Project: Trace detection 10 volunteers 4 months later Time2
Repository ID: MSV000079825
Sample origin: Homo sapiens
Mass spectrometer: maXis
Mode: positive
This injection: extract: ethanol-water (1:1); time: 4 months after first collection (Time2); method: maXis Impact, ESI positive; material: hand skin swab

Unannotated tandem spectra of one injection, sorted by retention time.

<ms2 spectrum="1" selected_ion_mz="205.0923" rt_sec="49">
<mzs>100.9501 109.9864 113.8711 118.0649 130.0569 131.0803 132.0812 133.0817 144.0831 145.9249 146.0584 147.0667 159.0898 161.0423 164.9630 167.0735 170.0607 186.9571 187.0333 188.0700 188.1707 188.7821 189.0703 198.9933 199.9547 205.0959</mzs>
<intensities>0.03 0.07 0.08 0.07 0.03 0.03 0.11 0.05 0.03 0.07 0.35 0.06 0.12 0.03 0.07 0.08 0.07 0.05 0.09 1.00 0.04 0.07 0.13 0.05 0.05 0.29</intensities>
</ms2>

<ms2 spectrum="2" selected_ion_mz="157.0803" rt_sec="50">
<mzs>95.0887 111.0493 115.9619 133.9717 139.0102 140.9599 147.0595 148.0313 152.0194 157.0827</mzs>
<intensities>0.02 0.12 0.11 0.12 0.03 0.08 0.11 0.02 0.09 1.00</intensities>
</ms2>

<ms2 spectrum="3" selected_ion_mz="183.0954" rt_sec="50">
<mzs>95.0848 99.9746 113.9603 114.9547 117.9820 123.0960 123.9631 124.0673 125.9825 126.0861 126.9660 127.9704 132.9692 133.0587 136.0692 141.9582 142.0490 142.9756 143.9529 143.9950 158.9529 159.9690 160.0739 160.9312 161.9655 163.0489 165.0903 183.0987</mzs>
<intensities>0.28 0.33 0.64 0.57 0.26 0.28 0.37 0.23 0.35 0.37 0.34 0.27 0.30 0.36 0.23 1.00 0.27 0.28 0.34 0.49 0.29 0.88 0.26 0.25 0.24 0.40 0.41 0.89</intensities>
</ms2>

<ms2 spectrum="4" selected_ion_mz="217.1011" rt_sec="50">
<mzs>107.0846 117.0683 117.9334 133.1000 141.0237 144.0007 144.0724 146.0764 157.0833 158.0658 158.9955 159.0809 167.0941 173.0479 176.0877 176.9391 177.0053 177.0503 177.9811 178.7971 180.0314 189.0378 191.0118 193.0748 197.0106 201.1476 206.9578 217.1038</mzs>
<intensities>0.10 0.11 0.03 0.08 0.10 0.08 0.03 0.01 0.16 0.11 0.06 0.12 0.08 0.08 0.08 0.09 0.08 0.10 0.06 0.05 0.14 0.09 0.09 0.13 0.08 0.06 0.10 1.00</intensities>
</ms2>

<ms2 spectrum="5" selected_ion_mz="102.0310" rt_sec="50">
<mzs>79.0162 79.0914 80.0217 83.9937 84.9571 85.0660 87.9948 88.0225 91.0215 92.0919 95.0246 97.0171 97.0255 97.0302 99.9229 100.0323</mzs>
<intensities>0.37 0.04 0.07 0.02 0.08 0.02 0.11 1.00 0.09 0.05 0.08 0.10 0.06 0.09 0.07 0.16</intensities>
</ms2>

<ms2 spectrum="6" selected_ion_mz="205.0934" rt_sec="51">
<mzs>101.9687 116.0694 118.0656 133.0383 133.1072 141.9554 142.9664 144.0826 145.0873 146.0587 147.0622 149.1355 159.0883 160.0820 163.9654 169.1123 170.0641 180.9971 181.9516 182.0482 184.0948 186.9139 186.9566 188.0701 188.1240 189.0732 189.1190 198.2252</mzs>
<intensities>0.07 0.09 0.09 0.09 0.09 0.08 0.07 0.08 0.09 0.29 0.08 0.08 0.09 0.07 0.10 0.08 0.11 0.10 0.07 0.09 0.07 0.07 0.09 1.00 0.06 0.29 0.08 0.09</intensities>
</ms2>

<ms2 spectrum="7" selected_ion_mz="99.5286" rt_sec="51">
<mzs>86.9990 88.0267 92.0796 93.0236 96.0091 97.0271</mzs>
<intensities>0.30 0.43 0.21 0.29 0.29 1.00</intensities>
</ms2>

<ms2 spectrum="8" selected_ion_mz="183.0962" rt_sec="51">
<mzs>84.9451 85.1066 97.9686 99.9654 101.9527 102.0934 109.0597 113.9606 136.0754 139.0527 139.9830 140.9578 141.0500 141.9567 142.9592 143.9595 143.9939 146.0454 148.9727 159.0611 159.9674 164.9443 164.9940 165.0876 166.1003 168.0838 172.0418 183.0993</mzs>
<intensities>0.08 0.09 0.09 0.06 0.08 0.07 0.06 0.07 0.07 0.10 0.09 0.07 0.10 0.14 0.06 0.09 0.07 0.08 0.07 0.08 0.19 0.07 0.07 0.09 0.10 0.07 0.10 1.00</intensities>
</ms2>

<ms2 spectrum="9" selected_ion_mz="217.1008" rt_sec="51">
<mzs>95.0442 97.0219 98.1209 113.0001 115.0382 125.0983 131.0692 133.0774 147.0574 157.0818 160.2103 164.0368 169.0554 172.1358 183.0190 184.9112 191.0617 194.9742 198.1440 199.1237 199.9298 200.9357 206.1573 207.0499 217.1037</mzs>
<intensities>0.02 0.07 0.11 0.07 0.09 0.09 0.11 0.06 0.07 0.21 0.04 0.10 0.10 0.08 0.10 0.01 0.08 0.05 0.10 0.12 0.03 0.08 0.03 0.14 1.00</intensities>
</ms2>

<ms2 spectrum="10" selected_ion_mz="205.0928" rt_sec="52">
<mzs>93.0696 106.0914 118.0642 130.0685 130.9780 132.0810 141.0900 142.0642 143.0639 143.1067 144.0789 146.0602 147.0672 158.0636 159.0949 161.0502 163.9628 163.9908 170.1128 171.0667 172.0443 177.0056 180.9569 180.9837 188.0697 188.1087 189.0727 197.0305</mzs>
<intensities>0.07 0.08 0.11 0.11 0.08 0.09 0.09 0.10 0.07 0.09 0.13 0.30 0.07 0.10 0.07 0.07 0.07 0.07 0.09 0.08 0.10 0.07 0.06 0.08 1.00 0.14 0.36 0.10</intensities>
</ms2>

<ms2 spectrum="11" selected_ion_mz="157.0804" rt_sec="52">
<mzs>98.0715 110.0680 112.0838 116.9738 117.0901 119.9632 124.0520 128.0134 128.0697 128.9677 137.0952 139.9601 141.0878 150.0092 150.9785 155.0628</mzs>
<intensities>0.93 0.81 0.80 0.84 0.60 1.00 0.93 0.63 0.59 0.51 0.50 0.46 0.56 0.71 0.79 1.00</intensities>
</ms2>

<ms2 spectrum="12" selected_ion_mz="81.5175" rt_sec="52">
<mzs>79.0150 79.5418</mzs>
<intensities>1.00 0.13</intensities>
</ms2>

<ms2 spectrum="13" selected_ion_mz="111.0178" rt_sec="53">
<mzs>79.0190 87.0008 88.0024 88.0210 89.9700 90.0134 91.0303 97.0273 99.8833 100.0305 100.0883 101.0043 101.0583 102.0390</mzs>
<intensities>0.45 1.00 0.53 0.56 0.12 0.15 0.57 0.63 0.32 0.46 0.18 0.38 0.22 0.19</intensities>
</ms2>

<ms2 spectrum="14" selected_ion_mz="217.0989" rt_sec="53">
<mzs>95.0791 101.0702 107.0920 113.0190 114.8417 121.0380 125.0960 125.9825 133.8820 133.9764 135.0822 139.0361 151.9778 155.0280 158.9681 164.9121 173.0530 173.1083 174.9830 179.0023 183.1103 191.0532 198.0541 200.9862 201.1527 203.0512 206.9351 208.0503</mzs>
<intensities>0.67 0.78 0.77 0.38 0.85 0.79 0.56 0.69 0.15 0.60 0.57 0.90 0.75 0.69 0.65 0.83 0.64 0.54 0.89 0.42 0.20 0.48 1.00 0.78 0.65 0.54 0.68 0.64</intensities>
</ms2>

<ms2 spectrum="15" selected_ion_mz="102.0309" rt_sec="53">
<mzs>74.9384 79.0183 79.0614 81.9687 83.0498 84.9605 86.0880 87.0175 88.0224 91.0245 96.0187 97.0287</mzs>
<intensities>0.12 0.70 0.07 0.06 0.05 0.24 0.07 0.15 1.00 0.06 0.18 0.24</intensities>
</ms2>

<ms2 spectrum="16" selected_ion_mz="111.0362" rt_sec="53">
<mzs>79.0168 83.0498 84.9450 87.0029 88.0230 91.0682 97.0081 97.0238 99.0119 99.8812 99.9429 100.0117 109.0181</mzs>
<intensities>0.67 0.20 0.37 0.42 1.00 0.14 0.36 0.38 0.38 0.07 0.12 0.36 0.36</intensities>
</ms2>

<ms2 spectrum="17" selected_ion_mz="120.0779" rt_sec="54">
<mzs>88.0229 101.9525 102.0088 102.9679 106.0093 108.0415 118.0427 120.0757</mzs>
<intensities>0.55 0.23 0.38 0.46 0.45 0.58 0.56 1.00</intensities>
</ms2>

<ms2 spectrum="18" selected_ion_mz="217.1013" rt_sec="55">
<mzs>114.0945 115.9665 131.0054 135.0870 138.1366 152.9463 153.0472 157.0790 164.1082 166.0234 166.9890 169.0063 170.1544 174.0630 174.9622 182.9356 187.0746 189.0369 193.0206 194.9465 198.9573 199.1033 199.1370 200.0677 201.1389 202.8956 207.0242 209.0364</mzs>
<intensities>0.41 0.62 0.63 0.57 0.78 0.59 0.87 0.49 0.58 0.51 1.00 0.49 0.67 0.66 0.68 0.46 0.78 0.70 0.80 0.75 0.54 0.48 0.84 0.43 0.53 0.63 0.38 0.68</intensities>
</ms2>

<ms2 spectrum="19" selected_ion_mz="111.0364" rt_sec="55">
<mzs>79.0146 87.0065 88.0044 88.0205 91.0038 91.0266 96.0052 97.0063 97.0288 99.0121 100.0286 106.0373 108.0168 109.0171 109.0390 111.0399</mzs>
<intensities>0.46 0.62 0.47 1.00 0.50 0.51 0.18 0.46 0.94 0.45 0.46 0.55 0.51 0.48 0.43 0.47</intensities>
</ms2>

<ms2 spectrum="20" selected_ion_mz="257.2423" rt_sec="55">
<mzs>93.0678 97.0572 97.1043 97.9652 111.0433 113.0721 118.9235 125.0961 143.0259 146.9609 157.0819 187.9822 189.8313 190.0255 211.1076 217.0831 229.0403 235.0216 235.0887 237.1407 238.0652 239.1463</mzs>
<intensities>0.92 0.85 1.00 0.80 1.00 0.21 0.36 0.44 0.97 0.89 0.87 0.67 0.18 0.56 0.90 0.67 0.89 0.79 0.85 0.74 0.48 0.84</intensities>
</ms2>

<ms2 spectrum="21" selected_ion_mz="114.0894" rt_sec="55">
<mzs>95.0433 102.0090 110.9720 114.0915</mzs>
<intensities>0.41 0.26 0.28 1.00</intensities>
</ms2>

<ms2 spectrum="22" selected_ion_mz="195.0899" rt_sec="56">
<mzs>87.9409 89.0568 94.0187 123.0429 132.0051 138.0641 139.0715 139.1302 140.9863 149.9801 150.9689 153.0718 165.0529 168.0710 171.9661 177.1090 179.0319 183.0352</mzs>
<intensities>0.54 1.00 0.76 0.56 0.70 0.61 0.61 0.26 0.75 0.46 0.60 0.69 0.80 0.56 0.41 0.28 0.60 0.54</intensities>
</ms2>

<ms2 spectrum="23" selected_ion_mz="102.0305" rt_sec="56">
<mzs>78.9944 79.0166 79.1041 82.0212 84.9584 87.9540 88.0222 89.0174 90.9507 91.0285 91.0950 93.9454 97.0116 97.0271 97.1357 99.0260 100.0325</mzs>
<intensities>0.02 0.80 0.03 0.08 0.07 0.05 1.00 0.08 0.02 0.06 0.03 0.07 0.08 0.15 0.03 0.04 0.15</intensities>
</ms2>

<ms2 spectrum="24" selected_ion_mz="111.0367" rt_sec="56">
<mzs>77.9981 78.9979 79.0139 84.9709 87.0009 88.0053 88.0216 91.0076 91.0228 93.0467 97.0031 97.0264 98.9567 100.0088 101.0064 101.0284 102.0331 105.0180 106.0116</mzs>
<intensities>0.28 0.36 0.65 0.35 0.39 0.35 1.00 0.33 0.38 0.12 0.28 0.46 0.09 0.38 0.32 0.39 0.33 0.34 0.41</intensities>
</ms2>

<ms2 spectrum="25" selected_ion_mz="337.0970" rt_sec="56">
<mzs>106.0362 131.0853 141.9569 173.9949 196.0988 198.0405 207.0988 212.8638 219.0553 220.9002 223.0946 223.1154 225.1057 239.0972 239.2326 245.1608 261.9003 263.0126 273.0347 277.0483 279.0162 279.0661 281.9695 291.0786 295.0512 301.9523 308.9157 315.1066</mzs>
<intensities>0.78 0.77 0.80 0.58 1.00 0.70 0.97 0.67 0.62 0.75 0.84 0.71 0.54 0.84 0.90 0.59 0.62 0.67 0.52 0.61 0.71 0.57 0.77 0.91 0.94 0.93 0.72 0.84</intensities>
</ms2>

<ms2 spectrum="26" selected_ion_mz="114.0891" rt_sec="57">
<mzs>94.8950 104.0271 110.9741 114.0924</mzs>
<intensities>0.25 0.36 0.39 1.00</intensities>
</ms2>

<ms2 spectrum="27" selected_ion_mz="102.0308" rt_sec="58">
<mzs>74.9368 79.0171 84.0067 84.9591 86.8672 88.0229 88.0921 88.1257 91.0258 97.0292 97.0807 98.9051 100.0295</mzs>
<intensities>0.11 0.53 0.22 0.34 0.12 1.00 0.07 0.19 0.31 0.76 0.04 0.24 0.21</intensities>
</ms2>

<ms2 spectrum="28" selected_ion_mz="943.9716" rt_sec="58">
<mzs>183.1078 343.8000 506.7432 526.1683 599.1139 607.8605 622.5461 630.5018 632.8978 658.9715 660.9655 674.1654 728.1572 729.7208 782.5629 785.9293 823.0483 823.3338 827.9545 831.8992 877.0523 882.1285 905.8715 943.9642</mzs>
<intensities>0.16 0.21 0.24 0.15 0.23 0.16 0.18 0.16 0.05 0.24 0.14 0.20 0.10 0.10 0.18 0.09 0.17 0.19 0.13 0.16 0.12 0.14 0.14 1.00</intensities>
</ms2>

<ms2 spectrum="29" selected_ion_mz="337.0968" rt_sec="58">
<mzs>112.9938 157.0120 163.0721 165.8746 186.9683 201.0598 201.1303 210.0360 211.0699 234.9543 238.9339 270.0238 271.9765 285.0286 293.0578 297.9845 311.1932 311.2424 322.0400 322.1543 335.1899 337.1010</mzs>
<intensities>0.26 0.18 0.18 0.21 0.19 0.21 0.31 0.30 0.13 0.21 0.17 0.19 0.18 0.05 0.28 0.29 0.13 0.19 0.24 0.17 0.22 1.00</intensities>
</ms2>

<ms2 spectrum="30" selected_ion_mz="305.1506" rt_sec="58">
<mzs>86.0973 109.9845 113.0572 137.0556 159.0410 160.9517 175.0701 177.0507 190.8746 197.0165 217.0009 218.0459 237.0088 246.1650 259.0444 261.8839 264.0947 266.0714 272.0192 276.3329 279.0791 281.1276 282.0059 282.8956 287.9290 288.1451 289.2238 301.0811</mzs>
<intensities>0.65 0.61 0.59 0.69 0.88 0.59 0.59 0.96 0.57 0.62 0.55 0.58 0.93 1.00 0.59 0.58 0.76 0.91 0.65 0.88 0.58 0.66 0.69 0.54 0.68 0.55 0.62 0.66</intensities>
</ms2>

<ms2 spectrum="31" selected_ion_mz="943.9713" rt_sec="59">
<mzs>209.8831 283.1399 334.9821 402.8783 413.0889 449.8152 511.6111 513.4314 515.8785 535.1724 541.9387 557.1246 571.3066 598.2614 599.2549 615.1145 632.9276 646.4681 664.8032 689.2291 694.9099 722.4485 728.5974 737.0992 737.9424 765.6572 811.0842 927.9033</mzs>
<intensities>0.65 0.95 0.95 1.00 0.56 0.66 0.98 0.84 0.89 0.53 0.68 0.95 0.56 0.47 0.35 0.35 0.66 0.95 0.34 0.90 0.39 0.79 0.66 0.48 0.74 0.61 0.47 0.34</intensities>
</ms2>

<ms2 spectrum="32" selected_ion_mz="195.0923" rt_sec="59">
<mzs>89.0567 90.0663 119.0819 126.9706 130.9650 136.0788 136.0996 142.0160 143.9938 151.0421 151.0983 153.0520 154.9587 155.0355 157.0169 158.0110 162.0418 164.0545 165.0860 166.0720 167.0666 172.9753 174.0025 175.9929 176.9712 178.0690 190.9543 195.0888</mzs>
<intensities>0.29 0.39 0.33 0.35 0.24 0.52 0.35 0.21 0.26 0.37 0.39 0.33 0.25 0.21 0.33 0.26 0.29 0.50 0.33 0.23 0.42 0.39 0.31 0.25 0.11 0.49 0.36 1.00</intensities>
</ms2>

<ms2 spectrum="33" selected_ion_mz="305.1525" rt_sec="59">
<mzs>136.0764 137.0602 137.1232 169.0553 175.0700 199.0666 204.0110 204.8562 210.0503 211.0669 219.0314 229.1304 231.1533 247.0056 247.0713 248.7697 258.0235 263.0735 263.1995 264.3307 271.9731 278.0459 281.0374 286.2798 305.1522</mzs>
<intensities>0.08 0.28 0.29 0.35 0.25 0.24 0.21 0.26 0.27 0.29 0.30 0.22 0.15 0.18 0.24 0.13 0.36 0.22 0.28 0.14 0.26 0.27 0.21 0.31 1.00</intensities>
</ms2>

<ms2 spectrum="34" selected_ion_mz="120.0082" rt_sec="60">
<mzs>96.9920 97.0238 101.0043 101.0214 101.0483 102.9538 109.0181 109.0430 111.0159 120.0112</mzs>
<intensities>0.29 0.36 0.34 0.34 0.04 0.22 0.21 0.27 0.32 1.00</intensities>
</ms2>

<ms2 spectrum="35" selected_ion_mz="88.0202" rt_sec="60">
<mzs>79.0191 86.4985 88.0230</mzs>
<intensities>1.00 0.37 0.82</intensities>
</ms2>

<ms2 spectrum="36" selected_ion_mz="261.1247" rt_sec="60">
<mzs>99.0833 123.0367 125.0961 132.1057 133.1004 135.1147 146.9947 153.0177 155.1051 159.1164 173.0719 181.0480 182.0590 183.0836 190.8747 191.0645 195.9621 199.0640 199.8426 200.9047 213.0611 216.1516 235.0429 240.9501 243.1292 245.0173 245.0683 248.9897</mzs>
<intensities>0.44 0.38 0.33 0.40 0.48 0.53 0.36 0.49 0.38 0.51 0.51 0.54 0.60 0.38 0.33 0.40 0.42 0.40 0.33 0.46 0.44 0.56 0.47 0.53 0.68 0.37 1.00 0.36</intensities>
</ms2>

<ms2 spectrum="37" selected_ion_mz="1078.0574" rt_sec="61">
<mzs>152.9315 157.0835 157.9311 158.0884 186.2235 339.1039 443.9842 466.9269 474.7391 517.8834 557.8487 560.5643 660.7867 672.8434 677.9588 696.0336 698.6772 717.9519 741.4072 798.4380 820.0252 825.9402 883.6960 902.0542 943.9905 1059.7399</mzs>
<intensities>0.16 1.00 0.08 0.25 0.11 0.03 0.10 0.07 0.08 0.11 0.11 0.12 0.10 0.10 0.09 0.10 0.09 0.07 0.10 0.07 0.05 0.12 0.14 0.08 0.07 0.07</intensities>
</ms2>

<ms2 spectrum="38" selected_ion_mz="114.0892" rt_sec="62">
<mzs>75.9445 83.8735 94.9821 96.9944 100.9522 103.0043 114.0907</mzs>
<intensities>0.06 0.10 0.03 0.12 0.08 0.12 1.00</intensities>
</ms2>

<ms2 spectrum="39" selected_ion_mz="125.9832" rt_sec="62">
<mzs>84.9578 95.0461 99.0773 110.9844 115.0274 124.0298 125.9835</mzs>
<intensities>1.00 0.21 0.22 0.20 0.30 0.24 0.22</intensities>
</ms2>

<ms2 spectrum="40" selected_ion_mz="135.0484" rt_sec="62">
<mzs>86.0898 117.9552 124.0431 135.0498</mzs>
<intensities>0.45 0.39 0.47 1.00</intensities>
</ms2>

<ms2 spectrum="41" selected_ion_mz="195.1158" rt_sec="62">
<mzs>82.0246 83.0208 93.0369 109.0638 130.0934 131.0918 135.0469 136.0694 138.0663 154.8051 155.0330 165.0655 175.9902 178.0105 182.0374 192.0973</mzs>
<intensities>0.53 0.82 1.00 0.71 0.56 0.61 0.72 0.67 0.90 0.92 0.80 0.67 0.70 0.24 0.23 0.29</intensities>
</ms2>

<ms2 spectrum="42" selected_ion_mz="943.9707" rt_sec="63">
<mzs>223.0879 279.8608 506.2100 507.2045 538.7558 643.9404 649.0109 650.8730 664.8802 664.9962 715.2130 724.4774 740.7510 740.9948 744.7322 763.7970 773.1043 777.4988 783.7880 807.0479 859.1147 918.3915 928.7099 940.9714 942.1561</mzs>
<intensities>0.76 0.78 1.00 0.16 0.37 0.63 0.43 0.41 0.26 0.47 0.34 0.51 0.65 0.71 0.25 0.50 0.74 0.62 0.46 0.41 0.46 0.49 0.46 0.59 0.37</intensities>
</ms2>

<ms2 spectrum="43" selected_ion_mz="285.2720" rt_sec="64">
<mzs>81.0667 83.0462 89.0592 98.0656 129.9845 130.9575 139.0737 139.1090 149.9946 173.1529 175.0042 184.0191 191.1359 195.0575 195.2382 205.1839 227.0864 229.0732 238.9738 239.0623 243.2446 243.9653 250.8301 251.0256 261.0534 263.0865 263.9103 266.2563</mzs>
<intensities>1.00 0.71 0.62 0.70 0.57 0.51 0.78 0.60 0.70 0.61 0.43 0.51 0.81 0.66 0.53 0.53 0.84 0.76 0.86 0.63 0.60 0.56 0.44 0.54 0.61 0.63 0.60 0.67</intensities>
</ms2>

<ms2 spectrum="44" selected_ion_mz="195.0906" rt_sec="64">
<mzs>89.0548 106.0257 125.9657 130.9666 135.0475 138.0640 148.9750 150.0531 155.0380 163.0669 163.1025 177.0056 183.0646 191.0148 195.0891</mzs>
<intensities>0.29 0.38 0.29 0.37 0.25 0.34 0.36 0.34 0.35 0.38 0.50 0.18 0.29 0.25 1.00</intensities>
</ms2>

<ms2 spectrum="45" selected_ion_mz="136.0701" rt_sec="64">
<mzs>104.0331 112.9874 115.0211 124.0366 126.0417 133.0131 136.0737</mzs>
<intensities>0.40 0.25 0.08 0.43 0.46 0.24 1.00</intensities>
</ms2>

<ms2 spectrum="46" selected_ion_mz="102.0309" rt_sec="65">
<mzs>79.0165 79.0722 83.0445 84.9598 86.0253 88.0223 88.0716 90.0210 90.0758 90.1268 91.0291 91.0797 97.0281 97.1082 100.0118 100.0306 100.0923</mzs>
<intensities>0.64 0.13 0.07 0.08 0.11 1.00 0.06 0.09 0.05 0.04 0.08 0.05 0.64 0.07 0.04 0.14 0.02</intensities>
</ms2>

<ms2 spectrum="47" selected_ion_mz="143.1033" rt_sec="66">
<mzs>84.9594 85.0661 97.0630 107.0837 114.9527 115.9664 117.9768 125.0003 125.0975 125.9872 127.9749 131.0326 132.8592 143.1065</mzs>
<intensities>0.84 0.56 0.32 0.27 0.40 0.31 0.31 0.47 1.00 0.36 0.38 0.17 0.12 0.90</intensities>
</ms2>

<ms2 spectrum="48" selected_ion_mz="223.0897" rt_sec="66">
<mzs>92.0604 95.0519 97.9671 97.9887 101.9626 113.1312 120.0778 130.8618 130.9597 139.8517 141.9590 158.0085 158.9932 159.1965 163.0796 165.0527 165.0859 166.0924 167.0840 177.0956 183.0942 186.0115 194.0134 217.0828 220.0339</mzs>
<intensities>0.77 0.60 0.61 0.59 0.66 1.00 0.86 0.83 0.47 0.34 0.89 0.77 0.34 0.27 0.84 0.60 0.36 0.53 0.99 0.40 0.76 0.59 0.49 0.53 0.64</intensities>
</ms2>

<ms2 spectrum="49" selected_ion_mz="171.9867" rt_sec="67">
<mzs>84.9579 95.0849 102.9659 105.0382 112.9577 113.0572 114.0932 119.0189 119.0602 125.9853 126.9975 132.0005 143.9862 150.0067 153.1209 155.0355 155.1073</mzs>
<intensities>0.39 0.48 0.46 0.50 0.36 0.45 1.00 0.54 0.58 0.46 0.64 0.32 0.31 0.11 0.26 0.58 0.38</intensities>
</ms2>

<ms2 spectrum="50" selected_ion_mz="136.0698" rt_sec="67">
<mzs>99.0339 117.9619 117.9770 118.9844 121.0032 126.1200 127.0582 132.9742 133.0293 136.0732</mzs>
<intensities>0.09 0.23 0.12 0.26 0.20 0.08 0.22 0.19 0.20 1.00</intensities>
</ms2>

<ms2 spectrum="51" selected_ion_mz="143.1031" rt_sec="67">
<mzs>83.0210 84.9560 97.1049 98.0647 101.0004 102.9842 107.0864 113.9585 125.0991 125.9866 126.0083 126.1021 127.9797 134.0850 143.1066</mzs>
<intensities>0.30 0.37 0.31 0.33 0.30 0.23 0.71 0.27 0.23 0.34 0.08 0.26 0.23 0.26 1.00</intensities>
</ms2>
